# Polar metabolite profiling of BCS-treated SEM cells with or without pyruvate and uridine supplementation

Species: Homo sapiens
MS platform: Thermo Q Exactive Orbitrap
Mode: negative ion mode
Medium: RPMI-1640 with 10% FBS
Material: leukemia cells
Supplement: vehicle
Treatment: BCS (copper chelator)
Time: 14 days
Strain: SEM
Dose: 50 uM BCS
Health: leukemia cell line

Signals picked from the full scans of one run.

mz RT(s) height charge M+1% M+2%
229.959 102 5.8e4 - - -
534.302 103 2.5e5 - - -
381.247 103 7.5e4 - - -
463.767 103 7.3e4 - - -
810.533 104 1.2e6 1 54 -
836.551 104 1.1e6 1 49 -
786.534 104 1.1e6 1 45 -
834.532 104 1.1e6 1 58 -
760.519 104 1.1e6 1 41 -
838.567 104 7.7e5 1 59 24
98.398 104 5.4e5 - - -
861.556 104 5.0e5 1 45 -
857.525 104 4.4e5 1 46 -
393.769 104 4.3e5 - - -
774.536 104 3.4e5 - - -
87.619 104 2.8e5 - - -
98.509 104 2.5e5 - - -
913.584 104 2.1e5 - - -
473.282 104 2.0e5 1 28 -
98.396 104 1.8e5 - - -
353.216 104 1.7e5 - - -
871.541 104 1.5e5 - - -
456.274 104 1.4e5 - - -
581.372 104 1.3e5 2 44 -
462.257 104 1.2e5 - - -
392.761 104 1.0e5 - - -
416.761 104 8.6e4 - - -
468.189 104 7.6e4 - - -
321.211 104 7.1e4 - - -
355.195 104 6.2e4 - - -
341.004 104 5.9e4 - - -
748.532 105 7.5e5 - - -
626.274 105 4.7e5 1 37 -
863.571 105 3.9e5 1 66 -
434.309 105 3.6e5 - - -
746.512 105 1.7e5 - - -
516.287 105 1.5e5 - - -
87.618 105 9.6e4 - - -
323.168 106 4.7e5 - - -
328.286 106 3.4e5 - - -
282.280 106 3.3e5 - - -
449.249 106 1.6e5 - - -
764.529 107 1.1e6 1 54 -
722.516 107 1.1e6 1 56 -
735.175 107 1.0e6 1 46 -
183.011 107 9.7e5 - - -
749.194 107 6.9e5 1 42 -
751.554 107 5.6e5 - - -
721.159 107 5.1e5 - - -
298.943 107 2.9e5 - - -
394.271 107 2.3e5 - - -
254.249 107 1.2e5 - - -
269.248 108 3.8e5 - - -
311.132 108 2.1e5 - - -
224.002 108 1.1e6 - - -
742.542 108 1.0e6 1 45 -
309.153 108 8.5e5 - - -
281.248 108 7.1e5 - - -
168.966 108 5.9e5 - - -
94.114 108 4.6e5 - - -
265.148 108 4.3e5 - - -
314.167 108 3.6e5 - - -
327.163 108 3.4e5 - - -
871.596 108 3.4e5 - - -
716.526 108 3.4e5 - - -
749.536 108 3.3e5 - - -
325.148 108 2.9e5 - - -
229.986 108 2.3e5 - - -
244.017 108 2.1e5 - - -
426.989 109 7.3e5 - - -
382.999 109 5.8e5 - - -
423.073 109 4.8e5 - - -
228.022 109 3.8e5 - - -
337.012 109 3.5e5 - - -
289.024 109 3.1e5 - - -
750.550 110 9.7e5 - - -
185.969 110 8.0e5 - - -
744.557 110 6.7e5 1 64 -
257.990 110 6.2e5 - - -
105.751 110 6.2e5 - - -
295.137 110 5.5e5 - - -
241.217 110 5.1e5 - - -
122.991 110 4.8e5 - - -
536.504 110 4.1e5 - - -
239.060 110 3.4e5 - - -
179.017 110 3.4e5 - - -
334.001 110 3.0e5 - - -
135.986 110 2.5e5 - - -
506.978 110 2.5e5 - - -
279.160 110 2.4e5 - - -
289.980 110 2.4e5 - - -
294.117 110 1.8e5 - - -
447.135 111 6.9e5 - - -
423.226 111 6.1e5 - - -
868.577 111 1.2e6 1 54 -
259.984 111 9.6e5 - - -
842.562 111 9.3e5 1 55 -
798.253 111 9.2e5 1 44 -
151.981 111 8.4e5 - - -
94.753 111 6.9e5 - - -
420.033 111 6.5e5 - - -
305.019 111 6.3e5 - - -
290.990 111 5.1e5 - - -
318.998 111 4.5e5 - - -
844.576 111 4.4e5 - - -
768.552 111 3.7e5 - - -
225.010 111 3.7e5 - - -
363.978 111 3.7e5 - - -
832.988 111 3.5e5 - - -
123.999 111 3.5e5 - - -
210.041 111 3.2e5 - - -
297.243 111 2.7e5 - - -
150.014 111 2.6e5 - - -
248.080 111 2.3e5 - - -
253.217 111 1.5e5 - - -
334.980 111 1.5e5 - - -
422.770 112 5.0e5 - - -
338.106 112 2.3e5 - - -
341.060 112 1.8e5 - - -
870.591 113 1.1e6 - - -
818.559 113 9.5e5 1 58 -
212.002 113 7.4e5 - - -
366.982 113 6.2e5 - - -
239.129 113 3.9e5 - - -
309.984 113 3.7e5 - - -
316.011 113 2.6e5 - - -
288.015 113 1.8e5 - - -
848.608 114 8.0e5 1 50 -
393.022 114 6.7e5 - - -
193.008 114 4.9e5 - - -
153.992 114 3.6e5 - - -
213.186 114 2.7e5 - - -
386.074 114 1.8e5 - - -
439.112 114 1.6e5 - - -
252.481 114 1.5e5 - - -
349.978 115 6.0e5 - - -
551.957 115 4.2e5 - - -
505.970 115 1.5e5 - - -
456.972 115 1.0e6 - - -
269.139 115 5.0e5 - - -
794.556 115 2.5e5 1 45 -
225.150 115 1.2e5 - - -
299.259 115 1.1e5 - - -
236.105 115 8.7e4 - - -
235.134 115 7.2e4 - - -
354.102 117 3.4e5 1 27 -
616.474 117 2.7e5 - - -
528.273 117 2.4e5 1 34 -
185.155 117 7.7e5 - - -
251.483 117 4.9e5 - - -
458.970 117 4.7e5 - - -
205.160 117 3.1e5 - - -
249.150 117 2.8e5 - - -
216.124 117 2.5e5 - - -
402.021 117 1.3e5 - - -
267.160 117 1.2e5 - - -
422.013 117 1.2e5 - - -
255.160 117 1.1e5 - - -
281.139 117 9.9e4 - - -
335.222 117 8.2e4 - - -
395.020 117 7.4e4 - - -
221.155 117 7.0e4 - - -
311.150 117 6.9e4 - - -
457.973 118 2.3e5 - - -
394.025 118 1.1e5 - - -
682.015 118 8.1e4 - - -
577.992 118 8.0e4 - - -
258.007 118 1.1e6 1 8 -
639.901 118 4.1e5 - - -
860.616 118 3.8e5 1 55 -
503.972 118 2.8e5 - - -
211.134 118 2.0e5 - - -
575.996 118 1.6e5 - - -
356.118 118 1.6e5 - - -
209.155 118 1.5e5 - - -
735.533 118 1.2e5 - - -
229.144 118 1.1e5 - - -
536.504 118 9.3e4 - - -
240.033 118 9.2e4 - - -
807.562 118 8.8e4 - - -
894.591 118 8.8e4 - - -
614.458 118 6.5e4 - - -
287.223 118 6.4e4 - - -
334.971 118 6.2e4 - - -
314.197 118 5.9e4 - - -
642.488 118 5.8e4 - - -
394.965 120 8.8e5 1 20 -
499.099 120 2.5e5 - - -
270.171 120 1.1e5 - - -
579.937 120 6.2e4 - - -
226.181 120 3.6e5 - - -
213.150 120 2.5e5 - - -
253.144 120 2.1e5 - - -
480.309 120 1.9e5 1 32 -
241.144 120 1.6e5 - - -
515.990 120 1.2e5 - - -
227.038 120 1.1e5 - - -
873.676 120 1.1e5 - - -
778.579 120 1.0e5 - - -
215.129 120 9.4e4 - - -
477.080 120 8.8e4 - - -
834.589 120 7.9e4 - - -
227.129 120 7.6e4 - - -
464.315 120 7.3e4 - - -
251.984 120 6.6e4 - - -
269.175 120 5.6e4 - - -
478.294 121 7.6e4 - - -
307.213 121 7.6e4 - - -
354.962 121 5.7e5 1 14 36
332.984 121 3.1e5 1 21 -
376.973 121 2.9e5 - - -
262.064 121 2.6e5 1 18 33
500.277 121 2.1e5 1 25 -
485.084 121 1.2e5 - - -
700.532 121 1.0e5 - - -
746.564 121 8.7e4 - - -
736.533 121 8.6e4 - - -
112.988 121 7.3e4 - - -
98.025 121 7.0e4 - - -
179.995 121 6.9e4 - - -
243.160 121 6.7e4 - - -
288.994 121 6.6e4 - - -
295.155 121 5.6e4 - - -
435.252 123 6.1e4 - - -
212.012 123 1.1e6 1 11 31
270.207 123 7.2e5 1 16 -
498.289 123 6.1e5 1 30 -
584.358 123 5.3e5 1 27 -
221.082 123 3.2e5 - - -
166.040 123 1.8e5 - - -
153.092 123 1.8e5 - - -
591.944 123 1.8e5 1 33 16
155.108 123 1.6e5 - - -
437.267 123 1.3e5 - - -
240.160 123 1.1e5 - - -
117.034 123 9.9e4 - - -
256.155 123 9.1e4 - - -
126.011 123 8.5e4 - - -
146.025 123 6.9e4 - - -
791.596 123 6.6e4 - - -
247.055 123 6.5e4 - - -
301.011 124 1.1e5 - - -
482.254 124 4.3e5 2 60 -
201.113 124 4.1e5 - - -
177.092 124 3.2e5 - - -
318.968 124 1.9e5 1 6 -
199.134 124 1.9e5 - - -
149.010 124 1.9e5 - - -
582.342 124 1.8e5 1 34 -
163.113 124 1.1e5 - - -
323.035 124 1.1e5 - - -
149.097 124 1.1e5 - - -
303.948 124 1.0e5 - - -
125.097 124 9.4e4 - - -
239.140 124 8.7e4 - - -
255.114 124 8.0e4 - - -
717.530 124 7.8e4 - - -
776.564 124 7.3e4 - - -
279.044 126 3.0e5 1 13 -
471.069 126 1.5e5 1 29 -
449.048 126 1.3e5 1 14 -
362.957 126 1.1e5 1 17 -
344.027 126 4.2e5 1 16 6
556.327 126 3.6e5 1 27 9
256.192 126 2.5e5 1 16 -
215.165 126 1.2e5 - - -
249.170 126 1.1e5 - - -
211.098 126 9.5e4 - - -
965.522 126 7.5e4 - - -
463.063 126 6.9e4 1 25 -
279.000 126 6.2e4 - - -
272.186 126 5.6e4 - - -
446.897 126 5.5e4 - - -
409.236 127 8.9e4 1 17 -
389.126 127 5.5e4 - - -
214.018 127 2.8e5 - - -
214.181 127 1.8e5 - - -
170.985 127 1.4e5 - - -
229.959 127 1.3e5 - - -
184.020 127 1.1e5 - - -
155.071 127 8.6e4 - - -
185.987 127 6.3e4 - - -
141.092 129 1.6e5 - - -
168.984 129 1.2e5 - - -
272.062 129 1.1e5 - - -
154.006 129 1.0e5 - - -
182.009 129 8.9e4 - - -
378.023 129 7.0e4 - - -
213.077 129 6.8e4 - - -
346.050 130 3.4e5 - - -
224.039 130 2.9e5 - - -
307.112 130 1.4e5 1 20 -
393.981 130 7.7e5 1 13 7
197.996 130 5.9e5 1 8 32
185.118 130 2.6e5 - - -
285.218 130 2.0e5 1 17 -
184.035 130 1.8e5 - - -
225.149 130 1.7e5 - - -
187.098 130 1.7e5 - - -
302.061 130 1.6e5 - - -
213.023 130 1.3e5 - - -
321.001 130 1.3e5 - - -
255.984 130 1.2e5 - - -
268.028 130 1.1e5 - - -
517.988 130 1.1e5 1 26 37
465.018 130 1.1e5 1 29 -
169.123 130 9.9e4 - - -
289.932 130 9.3e4 - - -
438.991 130 8.9e4 1 19 -
349.992 130 8.8e4 - - -
187.007 130 6.3e4 - - -
489.025 130 5.8e4 - - -
264.160 131 1.5e5 - - -
182.038 132 4.9e5 - - -
136.040 132 1.8e5 - - -
243.174 132 1.3e5 - - -
103.040 132 1.0e5 - - -
213.113 132 7.9e4 - - -
186.014 132 7.7e4 - - -
241.192 132 7.0e4 - - -
728.562 132 6.9e4 - - -
183.005 132 6.6e4 - - -
197.082 132 6.4e4 - - -
233.039 132 6.3e4 - - -
201.150 132 5.9e4 - - -
168.103 132 5.6e4 - - -
167.071 132 5.5e4 - - -
347.054 132 5.4e4 - - -
448.307 133 5.4e5 1 28 6
413.064 133 3.3e5 1 26 8
312.055 133 5.6e5 1 11 -
295.898 133 4.3e5 1 8 37
366.063 133 3.2e5 1 20 6
165.019 133 3.0e5 - - -
322.073 133 2.3e5 1 18 -
184.017 133 1.7e5 - - -
159.103 133 1.4e5 - - -
154.026 133 1.0e5 - - -
197.118 133 6.3e4 - - -
141.056 133 5.7e4 - - -
681.047 134 1.2e5 1 37 18
268.064 135 2.2e5 1 24 -
459.047 135 1.6e5 1 29 -
536.044 135 1.1e5 - - -
145.123 135 8.8e4 - - -
127.040 135 7.1e4 - - -
170.028 135 6.9e4 - - -
113.061 135 6.6e4 - - -
114.019 135 5.5e4 - - -
285.994 136 7.8e4 - - -
551.940 136 5.8e4 - - -
178.985 136 2.9e5 - - -
318.985 136 2.4e5 1 11 -
185.028 136 2.0e5 - - -
145.087 136 2.0e5 - - -
207.012 136 1.7e5 - - -
150.019 136 1.6e5 - - -
514.284 136 1.4e5 1 19 -
127.076 136 1.3e5 - - -
96.977 136 9.3e4 - - -
71.014 136 9.0e4 - - -
513.994 136 6.9e4 - - -
274.000 136 5.8e4 - - -
244.028 136 5.5e4 - - -
561.969 137 2.6e5 1 25 17
547.952 137 1.2e5 - - -
171.103 138 7.4e5 1 13 -
178.984 138 2.9e5 - - -
277.010 138 2.4e5 2 18 -
148.987 138 1.8e5 - - -
449.048 138 1.7e5 - - -
187.134 138 1.3e5 - - -
112.985 138 1.2e5 - - -
425.962 138 8.1e4 - - -
231.124 138 6.5e4 - - -
281.160 138 6.1e4 - - -
277.029 139 8.3e5 1 15 4
279.992 139 8.2e5 1 13 -
276.011 139 6.4e5 2 33 -
560.993 139 3.7e5 - - -
241.084 139 1.6e5 - - -
480.974 139 1.5e5 - - -
423.965 139 1.5e5 - - -
381.092 139 1.4e5 1 13 -
270.044 139 1.2e5 - - -
425.081 139 8.0e4 - - -
285.126 139 7.6e4 - - -
336.996 139 7.5e4 - - -
553.029 139 5.8e4 - - -
214.145 139 1.2e6 - - -
126.996 139 7.7e5 - - -
197.012 139 6.4e5 - - -
183.103 139 5.7e5 - - -
157.087 139 4.8e5 - - -
206.004 139 4.8e5 - - -
173.118 139 4.7e5 - - -
443.038 139 3.9e5 1 24 -
256.155 139 3.3e5 1 12 -
177.031 139 2.9e5 - - -
163.076 139 2.9e5 - - -
